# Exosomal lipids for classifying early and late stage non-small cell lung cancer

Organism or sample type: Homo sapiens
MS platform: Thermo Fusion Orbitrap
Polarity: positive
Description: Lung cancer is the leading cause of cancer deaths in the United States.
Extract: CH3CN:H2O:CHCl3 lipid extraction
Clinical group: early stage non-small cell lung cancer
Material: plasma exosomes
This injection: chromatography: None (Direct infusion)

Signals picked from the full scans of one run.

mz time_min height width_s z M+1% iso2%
326.887 1.49 9.0e4 32 - - -
546.823 1.49 8.7e4 22 - - -
385.775 1.49 6.8e4 27 - - -
598.837 1.58 2.2e5 43 - - -
666.824 1.58 1.8e5 43 - - -
688.551 1.58 1.2e5 264 - - -
734.811 1.58 1.1e5 43 - - -
446.888 1.67 3.0e5 54 - - -
514.875 1.67 2.6e5 54 - - -
582.863 1.67 2.1e5 59 - - -
378.900 1.67 2.1e5 48 - - -
462.862 1.67 2.0e5 48 - - -
258.899 1.67 1.9e5 43 - - -
530.849 1.67 1.8e5 48 - - -
650.850 1.67 1.6e5 48 - - -
286.952 1.94 2.5e5 70 - - -
442.285 2.03 1.2e6 48 1 22 26
426.311 2.03 6.5e5 48 1 24 30
319.300 2.03 2.8e5 65 - - -
396.384 2.03 2.2e5 65 - - -
247.016 2.03 1.5e5 43 - - -
466.953 2.03 8.4e4 43 - - -
404.329 2.12 3.0e6 48 1 24 29
336.326 2.12 1.7e6 59 1 21 -
432.360 2.12 1.5e6 48 1 30 31
470.316 2.12 7.5e5 48 1 27 33
398.374 2.12 6.3e5 59 - - -
723.486 2.12 5.9e5 86 1 44 -
390.313 2.12 5.0e5 48 1 21 29
368.352 2.12 4.3e5 54 - - -
454.342 2.12 3.6e5 54 1 35 37
354.337 2.12 3.3e5 59 1 23 -
408.279 2.12 2.7e5 54 1 28 66
428.269 2.12 1.4e5 43 - - -
390.334 2.12 1.3e5 43 - - -
412.295 2.12 1.1e5 43 - - -
446.235 2.12 1.1e5 32 - - -
724.718 2.12 7.7e4 38 - - -
562.343 2.12 6.5e4 38 - - -
330.978 2.21 2.3e5 54 - - -
372.303 2.21 1.9e5 48 - - -
471.044 2.21 1.3e5 43 - - -
562.992 2.21 1.1e5 48 - - -
376.319 2.21 1.0e5 43 - - -
578.966 2.21 9.0e4 43 - - -
495.005 2.21 8.9e4 43 - - -
229.216 2.21 8.1e4 59 - - -
358.308 2.21 7.9e4 27 - - -
538.162 2.21 7.2e4 65 - - -
897.731 2.21 6.3e4 43 - - -
745.468 2.30 3.0e5 81 - - -
850.728 2.30 1.2e5 258 - - -
420.276 2.30 1.0e5 97 - - -
593.598 2.30 8.5e4 48 - - -
367.196 2.30 8.0e4 43 - - -
584.473 2.30 6.6e4 32 - - -
389.257 2.39 2.6e5 32 - - -
600.447 2.39 1.1e5 65 - - -
651.434 2.39 7.8e4 48 - - -
681.420 2.48 2.2e5 65 1 51 -
307.111 2.48 1.4e5 59 - - -
450.979 2.48 1.1e5 54 - - -
448.233 2.48 9.3e4 65 - - -
385.775 2.48 9.1e4 70 - - -
696.686 2.48 9.0e4 43 - - -
385.346 2.48 8.2e4 43 - - -
630.980 2.48 7.4e4 43 - - -
682.671 2.48 7.2e4 38 - - -
315.004 2.57 2.6e5 59 - - -
564.499 2.57 1.2e5 43 - - -
746.471 2.57 1.2e5 70 - - -
654.640 2.57 1.0e5 32 - - -
534.940 2.57 9.6e4 54 - - -
671.574 2.57 8.8e4 59 - - -
653.422 2.57 7.3e4 43 - - -
518.966 2.66 1.3e5 65 - - -
558.901 2.66 9.6e4 81 - - -
490.914 2.75 1.1e5 91 - - -
355.070 2.84 3.0e6 38 1 8 13
372.101 2.84 2.8e6 38 1 10 13
388.128 2.84 2.3e6 43 1 10 17
373.098 2.84 1.6e6 43 1 10 7
372.104 2.84 1.0e6 38 1 26 34
356.069 2.84 7.3e5 38 - - -
235.206 2.84 5.8e5 161 1 17 -
389.127 2.84 5.7e5 38 - - -
464.143 2.84 2.4e5 161 - - -
393.083 2.84 1.5e5 38 - - -
429.089 2.84 1.2e5 140 - - -
900.801 2.93 6.6e4 38 - - -
759.221 2.93 6.6e4 32 - - -
338.342 3.02 1.7e7 59 1 0 3
1022.770 3.02 1.3e5 43 - - -
209.154 3.02 8.7e4 237 - - -
1215.747 3.02 8.1e4 86 - - -
535.344 3.02 8.1e4 81 - - -
453.188 3.02 6.8e4 38 - - -
339.345 3.11 4.1e6 151 1 11 -
376.298 3.11 2.5e6 97 1 24 8
360.324 3.11 2.3e6 151 1 24 -
